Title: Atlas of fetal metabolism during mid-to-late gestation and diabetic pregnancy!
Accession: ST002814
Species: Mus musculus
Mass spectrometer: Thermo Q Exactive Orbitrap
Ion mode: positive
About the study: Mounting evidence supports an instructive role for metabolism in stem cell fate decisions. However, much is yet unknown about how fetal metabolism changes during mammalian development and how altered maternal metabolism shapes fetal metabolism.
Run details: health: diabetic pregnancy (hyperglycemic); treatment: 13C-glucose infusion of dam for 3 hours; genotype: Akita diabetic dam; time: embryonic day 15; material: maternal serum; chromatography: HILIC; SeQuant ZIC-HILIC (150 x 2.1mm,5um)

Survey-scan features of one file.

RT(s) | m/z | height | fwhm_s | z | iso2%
660 | 357.2480 | 1.4e4 | 23 | - | -
660 | 425.1859 | 1.4e4 | 13 | - | -
660 | 448.0839 | 1.1e4 | 36 | - | -
660 | 410.9978 | 8.8e3 | 13 | - | -
660 | 211.0737 | 8.3e3 | 13 | - | -
660 | 421.0364 | 7.6e3 | 13 | - | -
660 | 331.0319 | 7.4e3 | 13 | - | -
660 | 472.0078 | 4.9e3 | 52 | - | -
663 | 155.0786 | 4.1e5 | 20 | 1 | 2
663 | 265.1859 | 8.2e4 | 16 | - | -
663 | 163.1072 | 7.6e4 | 20 | - | -
663 | 177.0605 | 6.5e4 | 17 | - | -
663 | 133.0921 | 5.5e4 | 16 | - | -
663 | 133.1018 | 4.4e4 | 20 | - | -
663 | 136.1068 | 3.2e4 | 16 | - | -
663 | 171.0525 | 2.7e4 | 23 | - | -
663 | 133.0870 | 2.7e4 | 10 | - | -
663 | 253.0548 | 2.5e4 | 20 | - | -
663 | 275.0367 | 2.1e4 | 17 | - | -
663 | 385.1444 | 2.0e4 | 13 | - | -
663 | 133.0849 | 1.9e4 | 16 | - | -
663 | 185.0888 | 1.2e4 | 17 | - | -
663 | 373.0131 | 8.4e3 | 14 | - | -
663 | 115.0998 | 6.5e3 | 13 | - | -
663 | 115.0754 | 6.3e3 | 56 | - | -
663 | 284.2935 | 4.9e3 | 45 | - | -
663 | 473.0081 | 4.8e3 | 45 | - | -
663 | 113.0597 | 4.7e3 | 52 | - | -
663 | 72.0813 | 4.3e3 | 17 | - | -
667 | 133.1128 | 6.8e4 | 23 | 1 | -
667 | 116.0836 | 2.3e4 | 20 | - | -
667 | 217.0527 | 9.6e3 | 17 | - | -
667 | 177.1228 | 9.0e3 | 14 | - | -
667 | 189.1129 | 4.8e3 | 49 | - | -
667 | 331.0006 | 3.8e3 | 42 | - | -
670 | 356.9553 | 1.0e4 | 42 | - | -
670 | 278.2103 | 3.8e3 | 39 | - | -
674 | 334.9735 | 2.1e4 | 34 | - | -
674 | 258.9790 | 2.0e4 | 52 | 1 | -
674 | 218.1491 | 1.0e4 | 24 | - | -
674 | 274.9528 | 5.1e3 | 32 | - | -
674 | 226.0967 | 4.2e3 | 39 | - | -
677 | 189.1340 | 1.7e5 | 21 | 1 | -
681 | 161.1811 | 3.9e4 | 14 | - | -
681 | 161.0994 | 8.2e3 | 18 | - | -
681 | 523.9959 | 7.2e3 | 14 | - | -
681 | 337.0602 | 6.4e3 | 45 | - | -
681 | 166.0970 | 4.6e3 | 56 | - | -
681 | 183.1371 | 4.5e3 | 35 | - | -
681 | 177.1480 | 4.1e3 | 42 | - | -
681 | 221.0734 | 3.7e3 | 28 | - | -
684 | 183.1099 | 2.4e5 | 18 | 1 | 2
684 | 205.0917 | 6.9e4 | 18 | - | -
684 | 130.0860 | 5.7e4 | 21 | - | -
684 | 281.0861 | 4.8e4 | 18 | - | -
684 | 372.2146 | 4.0e4 | 18 | - | -
684 | 162.1251 | 3.2e4 | 18 | - | -
684 | 375.1357 | 2.7e4 | 21 | 1 | -
684 | 144.1015 | 2.5e4 | 28 | - | -
684 | 303.0678 | 2.2e4 | 18 | - | -
684 | 205.1177 | 1.8e4 | 18 | - | -
684 | 199.0836 | 1.3e4 | 18 | - | -
684 | 245.0839 | 1.0e4 | 14 | - | -
684 | 359.0629 | 9.4e3 | 18 | - | -
684 | 188.1388 | 9.1e3 | 21 | - | -
684 | 221.0654 | 7.6e3 | 14 | - | -
684 | 397.1176 | 7.5e3 | 14 | - | -
684 | 157.1695 | 5.6e3 | 46 | - | -
684 | 280.0475 | 5.2e3 | 14 | - | -
684 | 492.9864 | 4.8e3 | 46 | - | -
684 | 150.0755 | 4.5e3 | 42 | - | -
684 | 164.1355 | 4.4e3 | 28 | - | -
684 | 151.0862 | 4.1e3 | 39 | - | -
684 | 298.2729 | 3.9e3 | 39 | - | -
684 | 262.1427 | 3.8e3 | 35 | - | -
684 | 297.2888 | 3.8e3 | 35 | - | -
684 | 180.1013 | 3.7e3 | 32 | - | -
684 | 204.1588 | 3.4e3 | 32 | - | -
688 | 161.0748 | 5.3e4 | 14 | - | -
688 | 161.1334 | 2.0e4 | 18 | - | -
688 | 183.1013 | 5.7e3 | 46 | - | -
688 | 196.1173 | 3.8e3 | 28 | - | -
688 | 108.0808 | 3.0e3 | 32 | - | -
691 | 410.0298 | 7.2e3 | 46 | - | -
691 | 196.0799 | 4.5e3 | 39 | - | -
691 | 216.1224 | 4.1e3 | 32 | - | -
691 | 171.1200 | 4.0e3 | 39 | - | -
691 | 235.1166 | 3.9e3 | 39 | - | -
691 | 154.0857 | 3.8e3 | 42 | - | -
691 | 163.0748 | 3.7e3 | 35 | - | -
691 | 236.1118 | 3.5e3 | 39 | - | -
695 | 250.0370 | 5.8e4 | 21 | 1 | -
695 | 177.1016 | 2.1e4 | 42 | - | -
695 | 160.0753 | 1.7e4 | 39 | - | -
695 | 262.9058 | 1.3e4 | 39 | - | -
695 | 261.1199 | 1.2e4 | 82 | - | -
695 | 330.0715 | 8.3e3 | 62 | - | -
695 | 142.9383 | 7.5e3 | 46 | - | -
695 | 273.9589 | 6.1e3 | 35 | - | -
695 | 189.1478 | 4.9e3 | 46 | - | -
